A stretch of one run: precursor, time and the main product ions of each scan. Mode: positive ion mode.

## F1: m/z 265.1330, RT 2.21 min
57.070 : 4
62.897 : 4
219.090 : 5
237.139 : 11
265.133 : 100

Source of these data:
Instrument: Q Exactive
Run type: blank
Title: Cheese culture extracts 20190516
